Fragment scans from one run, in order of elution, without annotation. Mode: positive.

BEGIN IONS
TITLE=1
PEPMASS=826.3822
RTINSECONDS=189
826.3826 100
502.2220 33
183.1402 30
211.1316 28
325.1688 26
212.0918 24
568.2672 24
171.0662 17
535.2911 15
356.1262 15
END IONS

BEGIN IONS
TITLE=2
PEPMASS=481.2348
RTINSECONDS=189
481.2356 100
120.0736 34
129.0943 34
133.0535 23
189.0790 20
110.0625 20
171.0687 19
86.0914 18
183.1411 16
115.0818 16
END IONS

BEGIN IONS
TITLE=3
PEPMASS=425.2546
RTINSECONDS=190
169.1255 100
211.1341 98
183.1407 81
197.1191 47
116.0646 29
310.1961 18
215.1281 13
170.1285 12
212.1363 10
184.1429 9
END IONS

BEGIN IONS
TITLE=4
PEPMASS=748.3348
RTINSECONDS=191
189.0780 100
302.1192 97
171.0678 77
748.3304 60
143.0748 45
129.0943 39
359.1361 37
183.1397 33
739.3220 30
245.1147 30
END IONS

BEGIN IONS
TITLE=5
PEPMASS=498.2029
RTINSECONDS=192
467.2034 100
447.6819 78
448.1841 75
498.1999 68
467.7035 60
120.0749 57
181.0883 53
424.6821 45
399.1604 43
209.0820 36
END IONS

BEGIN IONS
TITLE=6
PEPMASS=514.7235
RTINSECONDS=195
212.0933 100
148.0542 44
183.1408 38
235.0819 23
184.1000 22
203.0568 21
195.0692 20
167.0739 19
86.0922 17
157.0532 16
END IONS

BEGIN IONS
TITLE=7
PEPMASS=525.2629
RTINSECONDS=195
525.2627 100
203.0567 27
157.0544 22
86.0923 22
519.2277 17
183.1406 15
175.0645 15
120.0746 15
148.0547 13
212.0930 13
END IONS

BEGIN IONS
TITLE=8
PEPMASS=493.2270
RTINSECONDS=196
116.0644 100
136.0699 55
120.0748 40
129.0948 37
110.0659 37
181.0899 35
226.1444 27
227.0924 27
169.1262 26
323.1570 24
END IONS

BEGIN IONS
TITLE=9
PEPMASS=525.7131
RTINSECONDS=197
120.0739 100
157.0531 71
235.0959 66
86.0915 65
203.0569 62
136.0699 55
183.1401 48
175.0616 47
184.0982 44
524.2038 44
END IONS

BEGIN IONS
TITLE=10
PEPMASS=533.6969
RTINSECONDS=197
120.0754 100
129.0963 69
171.0681 66
110.0640 50
115.0805 45
169.1273 42
155.0744 38
86.0931 34
212.0936 33
175.1135 32
END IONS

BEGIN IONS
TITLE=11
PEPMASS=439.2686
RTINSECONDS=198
229.1437 100
326.1906 70
183.1400 22
211.1337 13
110.0665 11
120.0742 10
327.1926 10
230.1440 10
84.0764 9
126.0472 9
END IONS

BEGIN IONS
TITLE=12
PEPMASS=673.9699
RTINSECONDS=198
155.0773 100
129.0967 85
171.0671 81
186.1160 67
544.2511 65
228.1205 62
533.2806 61
187.0958 57
183.1399 56
244.1181 55
END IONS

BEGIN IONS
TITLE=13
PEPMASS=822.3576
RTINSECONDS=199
171.0695 100
300.1404 75
120.0734 74
129.0953 65
822.3611 54
187.0622 53
143.0738 51
399.1965 50
312.1425 47
429.2169 45
END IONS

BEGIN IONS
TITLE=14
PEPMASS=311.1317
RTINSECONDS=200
136.0731 100
120.0774 74
107.0455 69
238.1177 38
114.0393 37
119.0459 26
103.0524 20
91.0523 18
132.0783 16
205.0911 16
END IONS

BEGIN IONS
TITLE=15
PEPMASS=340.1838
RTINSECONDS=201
136.0729 100
303.1381 40
225.1664 30
112.0836 23
244.0901 18
137.0760 17
320.1625 16
242.1941 16
183.1437 13
261.1186 13
END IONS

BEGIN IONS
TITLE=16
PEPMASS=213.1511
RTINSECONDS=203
140.1383 100
114.0859 53
113.0298 47
168.1318 27
100.0700 19
141.1413 15
195.0805 14
107.0454 13
183.1418 12
110.0944 12
END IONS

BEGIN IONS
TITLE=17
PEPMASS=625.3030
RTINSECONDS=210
622.0293 100
623.0326 32
540.0068 13
477.9897 7
541.0107 5
558.0154 4
393.9714 4
END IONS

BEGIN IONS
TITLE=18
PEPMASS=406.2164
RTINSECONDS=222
406.2158 100
120.0797 42
129.1026 37
130.0701 33
126.0931 29
241.1172 28
111.0539 26
403.7112 26
277.1019 25
170.0599 25
END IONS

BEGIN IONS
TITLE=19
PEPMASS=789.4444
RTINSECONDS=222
789.4427 100
120.0796 14
169.1302 14
155.0811 13
181.0948 11
344.1730 11
84.0782 10
185.0945 10
173.0931 9
171.0766 9
END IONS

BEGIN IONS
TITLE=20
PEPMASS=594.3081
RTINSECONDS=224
226.1190 100
181.0979 80
209.0930 66
278.1504 53
434.2036 52
296.1599 47
115.0860 47
544.2797 46
150.0580 41
198.1235 39
END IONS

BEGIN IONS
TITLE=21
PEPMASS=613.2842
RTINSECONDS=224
613.2827 100
547.7635 65
498.2296 43
548.2629 37
475.2264 34
524.7615 32
502.7431 31
209.0943 25
467.2211 25
525.2604 22
END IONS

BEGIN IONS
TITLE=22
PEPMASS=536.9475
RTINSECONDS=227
263.1421 100
129.1039 45
226.1575 31
120.0819 30
217.1362 29
169.1362 27
136.0775 25
84.0813 23
240.1367 22
389.1903 19
END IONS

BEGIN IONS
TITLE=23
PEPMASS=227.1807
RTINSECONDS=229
154.1638 100
182.0871 65
98.0975 47
86.0990 44
114.0938 34
182.1578 30
225.1424 28
113.0364 26
199.1830 20
112.1133 16
END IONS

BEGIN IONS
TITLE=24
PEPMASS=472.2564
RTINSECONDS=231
472.2566 100
120.0800 10
129.1011 8
86.0979 6
170.0604 5
469.7495 5
84.0795 5
89.0594 5
240.1318 4
213.1229 4
END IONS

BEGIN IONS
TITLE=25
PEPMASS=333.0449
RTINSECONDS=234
333.0437 100
177.0424 19
331.1945 15
174.0665 15
203.0809 15
129.0644 13
110.0664 13
214.0811 12
97.9890 12
196.0824 11
END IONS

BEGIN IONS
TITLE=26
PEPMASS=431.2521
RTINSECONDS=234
243.1187 100
215.1279 99
129.0970 84
86.0920 68
294.1652 54
144.0359 34
120.0731 33
356.1971 33
199.1707 31
277.1396 27
END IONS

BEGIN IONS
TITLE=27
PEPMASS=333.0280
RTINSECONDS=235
333.0261 100
156.0611 20
245.0753 20
108.0333 15
93.0446 15
217.0107 15
331.1743 14
212.0145 14
230.0172 13
110.0559 12
END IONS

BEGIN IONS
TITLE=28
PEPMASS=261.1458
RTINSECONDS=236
120.0739 100
188.1336 28
132.0747 16
105.0633 14
103.0489 13
113.0283 12
114.0347 10
121.0764 10
91.0490 10
189.1344 9
END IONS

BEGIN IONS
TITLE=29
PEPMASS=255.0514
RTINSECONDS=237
255.0519 100
199.0648 53
227.0579 30
137.0161 21
181.0547 18
153.0616 15
237.0427 13
200.0684 8
171.0707 8
149.0152 8
END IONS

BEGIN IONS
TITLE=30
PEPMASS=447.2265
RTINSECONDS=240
351.6790 100
120.0805 42
352.1810 42
425.2128 37
425.7140 21
328.6737 16
280.1500 15
303.1528 14
352.6819 12
329.1764 12
END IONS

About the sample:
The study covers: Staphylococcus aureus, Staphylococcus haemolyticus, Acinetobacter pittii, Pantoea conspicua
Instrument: maXis
Extract: 50% methanol
Material: bacterial isolate extract
Method: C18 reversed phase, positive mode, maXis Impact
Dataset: Metabolome vs Metagenome Project
Tags: Bacteria, ISS
Accession: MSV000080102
